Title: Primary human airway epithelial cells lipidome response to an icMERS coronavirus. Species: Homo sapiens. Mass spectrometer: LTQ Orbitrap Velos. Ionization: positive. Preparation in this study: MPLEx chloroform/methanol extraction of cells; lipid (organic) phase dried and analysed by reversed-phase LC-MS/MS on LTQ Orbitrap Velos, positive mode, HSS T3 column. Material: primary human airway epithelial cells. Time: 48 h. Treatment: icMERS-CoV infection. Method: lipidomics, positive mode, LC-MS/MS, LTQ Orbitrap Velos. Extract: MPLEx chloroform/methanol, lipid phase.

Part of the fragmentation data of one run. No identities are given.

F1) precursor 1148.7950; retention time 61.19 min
522.5051,100
662.8416,44
661.7553,42
562.4420,38
644.5950,29
986.9739,21
660.7419,20
643.7567,16
1131.0205,16
538.3023,13
546.5258,13
536.2593,12
645.5123,10
548.2991,10
590.4453,10
545.2563,9
968.8579,9
824.8853,8

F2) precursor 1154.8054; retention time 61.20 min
1137.1035,100
552.3724,96
668.6164,77
568.2556,65
992.9309,61
567.4751,55
566.3612,35
649.6512,32
816.5487,28
830.7703,26
540.4741,24
791.8646,19
666.8945,19
577.8358,18
925.6000,18
1034.3391,18
603.5898,18
872.7075,17

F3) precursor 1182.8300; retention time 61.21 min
1164.9242,100
696.8218,40
580.4104,32
578.5128,25
622.4121,21
1165.8344,20
858.9999,19
598.4387,17
918.6981,16
618.4677,15
1020.9984,15
1010.5540,14
458.4861,13
1054.9142,13
1060.8983,13
449.2794,12
1105.1050,12
576.5311,12

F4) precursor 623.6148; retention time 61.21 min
623.6058,100
300.2885,32
282.2783,27
264.2677,23
301.2914,22
265.2686,19
605.6036,15
283.2804,14
341.3578,8
340.3566,8
310.3068,8
266.2554,8
299.3035,4
232.8694,4
165.0537,4
287.0186,4
186.2345,4
246.2939,4

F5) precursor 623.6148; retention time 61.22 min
565.6322,100
605.7894,45
300.2995,21
301.3384,21
604.8214,17
282.3236,12
283.2902,11
265.3350,11
340.3530,9
606.6683,9
567.5232,9
563.5917,4
566.6140,3
339.2249,3
587.8675,3
564.6760,3

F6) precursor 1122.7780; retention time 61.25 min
536.3832,100
636.7104,87
535.3517,76
960.9005,70
635.9188,59
522.4664,52
618.7242,47
1105.0269,39
634.7555,37
798.7694,32
732.7269,30
617.6885,25
1065.2360,21
605.6632,21
959.8354,19
412.4077,18
616.7529,17
518.2806,16

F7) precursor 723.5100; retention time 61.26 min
664.6208,100
706.6138,86
184.0493,74
705.7360,65
663.6705,49
599.6750,44
185.0925,31
704.7944,17
186.0675,16
371.0251,15
665.5930,15
625.6990,12
582.6672,12
340.1540,10
667.6180,9
608.4174,8
679.7650,7
577.6263,7

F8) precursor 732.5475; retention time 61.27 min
184.0327,100
591.6337,29
365.2531,11
364.2476,9
392.3316,7
714.6699,7
393.3740,7
713.6841,5
368.4231,4
366.3411,4
590.6445,3
367.3205,3
391.2579,3
394.3506,3
340.3982,2

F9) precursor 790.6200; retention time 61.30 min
184.0850,100
185.0564,29
605.6349,23
186.0257,9

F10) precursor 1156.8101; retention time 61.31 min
994.8420,100
1139.1846,49
570.1354,45
787.0044,42
815.6925,41
552.2941,39
522.4810,35
596.4288,34
996.0255,34
502.4391,28
814.8586,27
670.8304,24
526.3685,24
791.9032,23
766.6212,23
669.9202,23
787.7913,22
933.3115,21

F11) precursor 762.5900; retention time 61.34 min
184.0615,100
184.9767,11
621.6998,10
292.3169,10
577.6736,4
186.0710,3

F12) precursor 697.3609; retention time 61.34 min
323.3444,100
680.4239,59
678.7988,53
679.7640,30
340.0376,19
566.7222,6
660.8011,4

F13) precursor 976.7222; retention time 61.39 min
958.8364,100
634.6738,24
796.7980,21
959.9214,8
652.8673,8
372.2027,8
814.8339,7
957.9280,5
338.1057,4
651.7433,4
364.1531,3
944.8210,3
293.2074,2
390.2039,2
370.1221,2
633.7175,2
374.3559,2

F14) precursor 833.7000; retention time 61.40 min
184.1006,100
185.0542,30
815.7646,19
186.0390,12
648.7227,12
774.7939,9
692.7982,3
816.6941,2
356.0938,2
246.1537,2
650.8164,2

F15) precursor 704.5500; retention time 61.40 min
313.2719,100
184.0723,45
392.2902,14
341.3021,8
294.3136,7
257.2458,5
340.2905,4
185.0760,4
95.0850,3
339.2876,3
239.2354,3
109.1006,2

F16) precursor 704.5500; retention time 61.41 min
392.2946,100
313.2797,18
686.6396,16
364.2805,10
184.0454,6
365.2811,5
563.5890,4
366.3546,2
393.2403,2
341.3206,2

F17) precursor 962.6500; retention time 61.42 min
356.1025,100
357.1056,81
358.1080,23
258.1259,10
259.1296,7

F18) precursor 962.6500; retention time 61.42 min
356.1476,100
357.1265,71
258.1583,14
358.0988,14
259.1293,10

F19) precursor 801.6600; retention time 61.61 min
660.6750,100
184.0300,95
658.6163,20
659.6841,19
783.7883,15
185.0108,11
186.0259,3
632.7256,3
661.8115,2
742.6550,2

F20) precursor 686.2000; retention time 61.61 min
361.0235,100
359.0262,89
149.0439,58
360.0263,56
343.0134,53
355.0675,52
225.0415,50
341.0153,49
357.0652,49
221.0827,48
431.0840,38
239.0933,31
356.0680,31
342.0160,29
285.0079,29
299.0597,22
227.0376,17
167.0543,16

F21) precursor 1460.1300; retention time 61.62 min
730.5614,100
392.4166,21
980.9791,17
589.6545,16
952.8488,16
364.3020,16
367.3775,9
712.6931,6
339.3491,6
731.4038,3
754.8660,3
418.3206,2

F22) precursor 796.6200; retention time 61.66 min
184.0484,100
655.6613,55
556.4877,12
616.7542,9
737.6473,7
184.8178,3
634.6944,3
480.5032,2
778.8748,2

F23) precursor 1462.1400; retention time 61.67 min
731.6588,100
732.6628,64
730.6378,57
392.3573,19
393.3842,16
983.0021,13
590.5965,12
364.3629,12
954.9989,11
589.6883,10
591.6151,8
981.9294,6
980.9988,5
365.3322,5
367.4141,5
339.3676,4
954.0543,4
368.4335,4

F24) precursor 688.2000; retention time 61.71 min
361.0238,100
357.0652,60
343.0132,57
149.0440,49
362.0236,45
363.0210,40
360.0265,39
359.0315,31
221.0828,29
225.0416,29
223.0794,27
431.0842,26
227.0375,24
344.0133,24
358.0655,24
287.0050,22
239.0932,22
345.0107,21

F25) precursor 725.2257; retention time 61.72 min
706.8435,100
681.6963,83
707.7784,76
682.7083,42
666.6765,32
364.3240,31
594.8475,28
601.7638,23
664.9312,22
390.3964,19
362.4135,19
708.6653,17
608.8799,15
689.7888,15
365.3399,13
600.7643,12
669.8179,11
688.7045,11

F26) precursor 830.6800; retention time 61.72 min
184.0610,100
812.7798,56
645.6895,26
184.9910,20
668.8422,12
772.6941,6
771.7203,6
813.6786,3
650.6800,2

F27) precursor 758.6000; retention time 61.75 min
391.3312,100
390.3287,64
392.3001,57
184.0321,48
740.7056,35
368.3854,27
419.3330,15
617.6783,15
369.3672,14
367.3477,14
418.4210,10
420.3515,10
739.7686,4
340.4145,3
393.3242,2
341.3095,2

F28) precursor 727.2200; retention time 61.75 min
364.2499,100
390.2619,40
365.2780,31
363.2992,28
708.6787,23
683.5780,23
709.6656,21
388.2866,12
684.7034,11
391.3237,9
596.7679,9
337.3474,8
667.4825,6
586.5599,5
628.4457,4
595.6664,3
389.3806,3
414.4082,2

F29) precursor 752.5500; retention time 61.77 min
709.5103,100
164.0073,60
752.5512,33
363.2872,30
589.5522,22
120.9654,20
611.5338,17
307.2978,10
441.2350,9
145.9967,8
390.2745,7
279.2665,5
469.2665,4
121.1004,4
109.1006,4
95.0850,4
361.2715,4
135.1161,4

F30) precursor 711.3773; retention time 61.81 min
337.3810,100
694.1981,92
692.8237,35
340.0646,31
612.6759,16
590.7639,15
292.3639,11
580.8541,8
665.5732,6
613.7278,6
591.7786,6
674.9286,4
578.7341,3
442.3456,3
675.8190,3
564.6890,3
338.3492,2
655.7384,2
